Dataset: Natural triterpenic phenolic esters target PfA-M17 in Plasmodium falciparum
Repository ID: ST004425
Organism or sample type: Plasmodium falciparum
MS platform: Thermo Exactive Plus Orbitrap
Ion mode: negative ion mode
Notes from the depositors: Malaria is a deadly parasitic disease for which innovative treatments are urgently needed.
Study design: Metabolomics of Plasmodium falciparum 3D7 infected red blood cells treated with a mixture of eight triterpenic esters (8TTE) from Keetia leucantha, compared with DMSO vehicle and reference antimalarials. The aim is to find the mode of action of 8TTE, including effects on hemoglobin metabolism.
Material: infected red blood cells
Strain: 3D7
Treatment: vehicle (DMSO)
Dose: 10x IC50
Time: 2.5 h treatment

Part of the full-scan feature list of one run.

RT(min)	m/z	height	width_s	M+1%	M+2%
1.23	485.003	1.5e7	10	12	6
1.23	567.006	1.1e7	10	14	2
1.23	649.009	6.4e6	10	17	6
1.24	320.997	3.5e7	11	9	7
1.24	403.000	2.4e7	11	11	7
1.24	418.974	6.0e6	9	10	13
1.24	336.971	5.3e6	9	10	16
1.25	156.991	6.0e7	3	5	8
1.26	141.017	4.8e8	2	-	-
1.26	102.056	5.9e6	2	4	-
1.27	236.065	8.0e6	4	9	-
1.27	184.059	7.5e6	3	6	-
1.28	186.038	7.1e6	2	6	-
1.28	170.043	6.9e6	2	5	-
1.29	319.094	2.2e7	2	11	4
1.29	154.062	2.0e7	4	6	-
1.29	88.040	8.4e6	2	4	-
1.29	227.065	5.0e6	3	7	-
1.30	145.062	3.9e7	5	6	1
1.30	131.046	2.1e7	3	4	1
1.30	497.172	8.6e6	3	17	8
1.30	284.099	5.5e6	2	9	-
1.31	237.091	5.1e8	2	9	4
1.31	118.051	7.4e6	5	5	1
1.31	369.145	6.2e6	4	11	4
1.32	383.161	1.3e7	5	14	4
1.33	475.190	4.0e7	5	17	8
1.33	88.040	1.1e7	5	-	-
1.33	104.035	4.9e6	2	-	-
1.34	140.012	1.3e7	5	-	-
1.35	417.155	6.6e7	8	16	4
1.36	179.056	2.1e7	10	7	1
1.36	239.077	1.3e7	13	9	2
1.36	420.158	9.7e6	10	12	4
1.36	378.111	7.2e6	11	11	4
1.39	145.062	1.8e7	9	-	-
1.41	140.012	1.4e7	9	-	-
1.42	242.080	3.5e7	16	9	1
1.42	168.043	8.2e6	14	5	1
1.42	87.045	7.0e6	16	-	-
1.45	114.056	8.5e6	3	6	-
1.51	141.017	7.4e6	2	-	-
1.52	140.012	9.6e6	6	-	-
1.54	145.062	5.4e6	5	-	-
1.59	141.017	1.6e7	8	-	-
1.60	116.072	5.5e6	2	-	-
1.63	116.072	2.8e7	2	-	-
1.67	198.075	1.3e7	7	8	1
1.69	116.072	3.4e7	3	6	-
1.70	141.017	1.9e7	8	-	-
1.72	116.072	1.8e7	2	12	-
1.72	223.020	5.5e6	24	7	1
1.73	141.017	1.9e7	6	5	-
1.74	128.072	2.3e7	2	-	-
1.77	128.072	2.7e7	6	0	-
1.78	210.075	5.3e6	7	9	1
1.79	87.045	5.2e6	6	-	-
1.85	141.017	1.6e7	10	-	-
1.86	87.045	5.6e6	4	-	-
1.92	168.067	6.6e6	4	8	1
1.97	87.045	5.9e6	15	-	-
1.98	141.017	1.3e7	10	-	-
2.04	148.044	2.5e7	3	6	5
2.06	148.044	2.7e7	7	6	5
2.06	387.118	1.0e7	15	14	2
2.25	141.017	1.1e7	15	-	-
2.25	87.045	5.9e6	13	-	-
2.27	87.045	5.5e6	4	-	-
2.36	87.045	5.8e6	6	-	-
2.47	87.045	5.7e6	10	-	-
2.49	189.052	1.2e7	8	7	1
2.52	130.087	2.6e7	2	-	-
2.54	130.087	7.0e7	2	0	-
2.56	130.087	1.7e8	4	0	-
2.56	131.090	9.5e6	3	3	-
2.60	130.087	1.7e8	5	7	-
2.60	283.164	5.1e6	8	14	-
2.64	212.090	5.2e6	16	10	-
2.71	141.017	5.0e6	8	-	-
2.76	130.087	1.4e8	3	-	-
2.78	146.046	4.6e7	2	-	-
2.80	130.087	1.6e8	5	7	-
2.82	243.098	1.0e7	7	11	1
2.82	116.929	5.1e6	15	-	-
2.83	147.049	1.7e7	3	-	-
2.83	128.035	1.2e7	3	5	-
2.83	87.045	5.8e6	9	-	-
2.84	180.067	2.9e7	7	10	1
2.87	146.046	4.0e8	5	-	-
2.92	146.046	5.5e8	3	0	-
2.93	128.035	3.3e7	9	-	-
2.94	87.045	6.4e6	3	-	-
2.95	146.046	6.2e8	4	0	1
2.97	146.046	6.9e8	3	6	1
2.97	229.083	5.7e7	10	0	-
2.97	128.035	3.3e7	6	5	-
2.97	230.086	5.6e6	10	-	-
2.98	293.099	1.7e7	13	11	1
3.02	87.045	5.9e6	6	-	-
3.04	128.035	2.8e7	5	-	-
3.05	146.046	5.0e8	3	-	-
3.05	135.031	6.8e6	3	-	-
3.09	146.046	3.2e8	5	-	-
3.09	128.035	1.9e7	6	-	-
3.10	315.081	8.0e6	24	11	-
3.11	135.031	1.0e7	6	5	-
3.12	147.049	1.3e7	5	-	-
3.33	87.045	5.0e6	7	-	-
3.38	87.045	5.0e6	2	-	-
3.41	146.046	2.2e7	14	-	-
3.46	87.045	5.1e6	4	-	-
3.51	87.045	5.2e6	11	-	-
3.53	132.030	8.3e6	2	-	-
3.62	132.030	6.8e7	4	6	-
3.64	132.030	1.0e8	2	4	1
3.67	133.033	5.6e6	4	-	-
3.69	137.041	5.0e6	5	-	-
3.71	382.173	7.8e6	8	17	1
3.72	132.030	1.6e8	3	-	-
3.79	132.030	2.2e8	2	4	1
3.79	137.040	7.2e6	2	-	-
3.82	137.040	7.4e6	2	-	-
3.83	132.030	2.2e8	6	4	-
3.83	287.050	6.3e6	21	-	-
3.84	137.040	7.4e6	2	-	-
3.85	133.033	9.5e6	5	-	-
3.90	132.030	1.8e8	3	0	1
3.90	137.041	5.7e6	5	-	-
3.94	133.033	5.9e6	5	17	-
4.02	171.041	5.3e6	14	7	-
4.13	132.030	2.5e7	7	-	-
4.27	132.030	6.4e6	6	-	-
4.27	87.045	5.0e6	7	-	-
4.43	87.045	5.4e6	6	-	-
4.48	87.045	5.2e6	4	-	-
4.55	87.045	5.4e6	10	-	-
4.74	87.045	5.4e6	6	-	-
4.78	87.045	5.3e6	7	-	-
4.90	445.053	1.9e7	23	12	-
4.90	87.045	5.3e6	5	-	-
4.96	87.045	5.4e6	2	-	-
4.99	87.045	5.2e6	2	-	-
5.50	241.012	1.0e7	23	7	2
5.58	195.051	2.7e7	19	7	1
5.85	247.094	5.5e6	6	10	1
6.18	96.970	7.7e6	2	-	-
6.20	96.970	1.4e7	2	-	-
6.23	96.970	2.5e7	2	-	-
6.24	96.970	2.9e7	2	-	-
6.25	96.970	3.6e7	2	-	-
6.28	96.970	5.3e7	2	-	-
6.29	164.072	1.3e7	2	-	-
6.38	164.072	3.4e7	4	10	-
6.39	96.970	1.2e8	6	-	-
6.40	96.970	1.3e8	4	-	-
6.42	164.072	2.2e7	2	8	-
6.45	96.970	1.9e8	2	-	-
6.47	96.970	2.2e8	2	-	-
6.50	96.970	2.6e8	4	-	-
6.52	96.970	2.2e8	3	-	-
6.52	176.936	4.7e7	11	-	-
6.56	96.970	2.9e8	2	-	-
6.56	87.045	6.3e6	7	-	-
6.59	96.970	3.0e8	2	-	-
6.63	96.970	3.6e8	6	-	-
6.67	96.970	3.7e8	4	-	-
6.70	87.045	6.5e6	7	-	-
6.71	96.970	3.8e8	2	-	-
6.72	96.970	3.8e8	2	-	-
6.73	96.970	3.8e8	2	-	-
6.74	96.970	4.0e8	3	-	-
6.74	87.045	6.5e6	3	-	-
6.77	96.970	4.1e8	3	-	-
6.80	96.970	4.2e8	3	-	-
6.81	87.045	6.5e6	5	-	-
6.84	96.970	4.4e8	4	0	1
6.84	194.946	2.7e8	20	-	-
6.84	176.936	6.8e7	23	-	-
6.86	96.970	4.4e8	3	-	-
6.86	87.045	5.8e6	3	-	-
6.90	96.970	4.2e8	2	-	-
6.91	96.970	4.3e8	4	-	-
6.91	390.901	3.6e7	42	-	-
6.91	196.950	5.3e6	23	-	-
6.94	96.970	4.5e8	2	-	-
6.94	292.923	1.5e8	41	0	3
6.94	176.936	7.2e7	3	-	-
6.95	194.946	3.1e8	4	0	-
6.95	488.877	1.0e7	42	1	5
6.95	87.045	6.7e6	2	-	-
6.97	96.970	4.2e8	3	0	1
6.98	194.946	2.9e8	24	-	-
6.99	96.970	4.3e8	6	0	1
7.04	96.970	3.9e8	4	-	-
7.05	87.045	6.8e6	10	-	-
7.08	96.970	3.4e8	2	0	1
7.10	96.970	3.5e8	6	0	1
7.12	96.970	2.9e8	5	-	-
7.16	259.022	2.5e7	15	-	-
7.16	357.000	1.3e7	15	7	-
